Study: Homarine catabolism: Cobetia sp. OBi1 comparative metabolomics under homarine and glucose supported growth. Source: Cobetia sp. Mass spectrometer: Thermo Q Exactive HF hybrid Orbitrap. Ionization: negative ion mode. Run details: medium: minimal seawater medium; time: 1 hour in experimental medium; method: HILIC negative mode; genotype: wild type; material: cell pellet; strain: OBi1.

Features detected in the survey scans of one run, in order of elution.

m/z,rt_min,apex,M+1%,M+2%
225.089,14.28,4.0e4,-,-
492.880,14.28,3.2e4,-,-
294.994,14.30,1.6e5,-,-
166.974,14.30,1.5e5,-,-
244.953,14.30,4.2e4,-,-
117.091,14.30,3.0e4,-,-
336.859,14.32,8.1e4,-,-
238.891,14.32,6.1e4,-,-
76.987,14.32,5.9e4,-,-
293.997,14.32,4.1e4,-,-
65.997,14.34,8.0e4,-,-
133.013,14.34,4.9e4,-,-
205.035,14.34,4.6e4,-,-
147.029,14.34,4.5e4,-,-
69.008,14.34,4.5e4,-,-
92.032,14.34,3.4e4,-,-
137.046,14.34,3.1e4,-,-
212.989,14.36,8.1e4,-,-
195.051,14.36,6.7e4,-,-
535.085,14.36,4.2e4,-,-
171.019,14.36,4.1e4,-,-
275.018,14.36,4.0e4,-,-
149.008,14.36,3.8e4,-,-
260.874,14.36,3.7e4,-,-
140.993,14.36,3.7e4,-,-
216.918,14.38,4.4e4,-,-
158.934,14.39,1.0e5,-,-
372.971,14.41,8.4e4,-,-
231.000,14.43,5.4e4,-,-
61.027,14.43,4.6e4,-,-
156.996,14.43,3.1e4,-,-
134.894,14.45,1.7e5,-,-
352.959,14.45,6.8e4,-,-
126.991,14.47,1.5e5,-,-
157.011,14.47,7.0e4,-,-
374.941,14.47,3.3e4,-,-
122.035,14.51,1.5e5,-,-
61.116,14.51,1.1e5,-,-
237.124,14.51,7.4e4,-,-
276.973,14.51,6.8e4,-,-
290.968,14.51,4.5e4,-,-
135.030,14.51,3.3e4,-,-
274.897,14.51,3.3e4,-,-
183.067,14.51,3.1e4,-,-
164.082,14.53,3.0e4,-,-
173.008,14.55,1.1e5,-,-
129.018,14.55,5.7e4,-,-
61.017,14.56,1.1e5,-,-
80.011,14.60,1.0e5,-,-
99.925,14.60,9.9e4,-,-
68.024,14.60,6.7e4,-,-
93.019,14.60,6.3e4,-,-
189.040,14.60,5.3e4,-,-
212.877,14.60,4.7e4,-,-
157.011,14.62,8.3e4,-,-
211.277,14.62,4.8e4,-,-
272.883,14.64,2.4e5,-,-
134.894,14.64,1.8e5,-,-
146.045,14.64,1.5e5,-,-
141.066,14.64,7.2e4,-,-
224.906,14.64,4.4e4,-,-
91.039,14.64,3.0e4,-,-
112.998,14.66,2.5e5,-,-
61.001,14.66,2.0e5,-,-
212.018,14.66,7.3e4,-,-
290.894,14.66,3.5e4,-,-
76.987,14.70,8.5e4,-,-
94.004,14.70,4.5e4,-,-
98.035,14.70,3.3e4,-,-
235.953,14.71,7.7e4,-,-
159.011,14.71,4.0e4,-,-
442.018,14.71,3.1e4,-,-
118.941,14.73,2.8e5,-,-
273.883,14.73,5.6e4,-,-
175.024,14.75,9.7e4,-,-
122.035,14.77,1.6e5,-,-
156.894,14.77,6.4e4,-,-
164.895,14.77,5.1e4,-,-
183.067,14.77,4.0e4,-,-
316.847,14.77,3.3e4,-,-
200.094,14.77,3.1e4,-,-
159.893,14.79,7.2e4,-,-
209.009,14.79,5.8e4,-,-
239.871,14.81,7.8e4,-,-
236.870,14.81,6.6e4,-,-
76.003,14.81,6.5e4,-,-
158.892,14.81,5.2e4,-,-
304.061,14.82,2.7e5,-,-
237.871,14.82,1.2e5,-,-
234.872,14.82,1.0e5,-,-
178.902,14.82,3.3e4,-,-
74.993,14.86,1.6e5,-,-
61.115,14.86,1.2e5,-,-
160.892,14.86,7.7e4,-,-
93.019,14.86,3.4e4,-,-
169.098,14.86,3.0e4,-,-
131.035,14.88,2.2e5,-,-
90.009,14.88,1.0e5,-,-
147.067,14.88,8.9e4,-,-
160.051,14.88,6.3e4,-,-
202.073,14.88,6.0e4,-,-
135.067,14.88,3.8e4,-,-
158.046,14.88,3.8e4,-,-
146.054,14.88,3.4e4,-,-
169.051,14.88,3.0e4,-,-
94.994,14.88,3.0e4,-,-
122.035,14.90,1.8e5,-,-
240.871,14.90,1.6e5,-,-
242.873,14.90,6.7e4,-,-
161.046,14.90,5.9e4,-,-
173.046,14.90,5.1e4,-,-
191.093,14.90,4.0e4,-,-
318.848,14.90,3.7e4,-,-
728.228,14.90,3.5e4,-,-
179.057,14.90,3.0e4,-,-
166.054,14.91,1.4e5,-,-
238.870,14.91,1.2e5,-,-
174.946,14.91,6.1e4,-,-
210.079,14.91,3.8e4,-,-
160.062,14.91,3.3e4,-,-
386.034,14.91,3.2e4,-,-
176.932,14.91,3.0e4,-,-
96.976,14.95,2.8e5,-,-
61.001,14.95,2.5e5,-,-
162.893,14.95,1.1e5,-,-
161.893,14.95,4.6e4,-,-
61.027,15.00,5.4e4,-,-
164.082,15.00,3.6e4,-,-
228.089,15.00,3.1e4,-,-
61.017,15.02,1.2e5,-,-
61.005,15.02,3.3e4,-,-
173.083,15.06,6.5e4,-,-
157.011,15.08,5.7e4,-,-
196.929,15.11,3.4e4,-,-
273.002,15.11,3.2e4,-,-
118.950,15.13,3.9e4,-,-
212.017,15.17,5.4e4,-,-
61.001,15.19,1.7e5,-,-
191.093,15.19,3.1e4,-,-
98.966,15.22,1.4e5,-,-
61.116,15.22,9.6e4,-,-
157.011,15.24,6.3e4,-,-
122.035,15.29,1.2e5,-,-
249.970,15.37,5.0e4,-,-
230.151,15.42,2.0e5,-,-
289.010,15.42,6.0e4,-,-
143.915,15.42,5.6e4,-,-
579.027,15.48,2.3e5,22,-
601.009,15.48,3.3e4,-,-
714.250,15.48,3.2e4,-,-
350.861,15.50,4.1e4,-,-
136.948,15.50,3.2e4,-,-
118.040,15.52,2.9e5,-,-
92.049,15.52,2.7e5,-,-
171.067,15.52,2.6e5,-,-
66.009,15.52,2.6e5,-,-
107.024,15.52,2.6e5,-,-
130.040,15.52,2.4e5,-,-
124.051,15.52,2.3e5,-,-
159.067,15.52,2.2e5,-,-
133.051,15.52,2.1e5,-,-
157.051,15.52,1.9e5,-,-
175.062,15.52,1.9e5,-,-
121.040,15.52,1.9e5,-,-
90.009,15.52,1.8e5,-,-
98.966,15.52,1.6e5,-,-
146.045,15.52,1.5e5,-,-
76.987,15.52,1.5e5,-,-
147.067,15.52,1.5e5,-,-
186.078,15.52,1.4e5,-,-
189.078,15.52,1.4e5,-,-
149.046,15.52,1.4e5,-,-
177.077,15.52,1.4e5,-,-
108.019,15.52,1.4e5,-,-
76.003,15.52,1.4e5,-,-
93.020,15.52,1.4e5,-,-
111.019,15.52,1.4e5,-,-
65.997,15.52,1.3e5,-,-
113.035,15.52,1.3e5,-,-
172.062,15.52,1.3e5,-,-
161.046,15.52,1.2e5,-,-
116.024,15.52,1.2e5,-,-
69.008,15.52,1.1e5,-,-
198.078,15.52,1.1e5,-,-
94.029,15.52,1.1e5,-,-
67.029,15.52,1.1e5,-,-
187.062,15.52,1.0e5,-,-
152.046,15.52,9.8e4,-,-
134.071,15.52,9.7e4,-,-
96.056,15.52,9.5e4,-,-
144.056,15.52,9.5e4,-,-
84.019,15.52,9.4e4,-,-
98.035,15.52,9.3e4,-,-
140.046,15.52,9.2e4,-,-
190.073,15.52,8.2e4,-,-
123.019,15.52,8.1e4,-,-
94.004,15.52,8.1e4,-,-
119.024,15.52,8.1e4,-,-
135.055,15.52,8.0e4,-,-
110.043,15.52,8.0e4,-,-
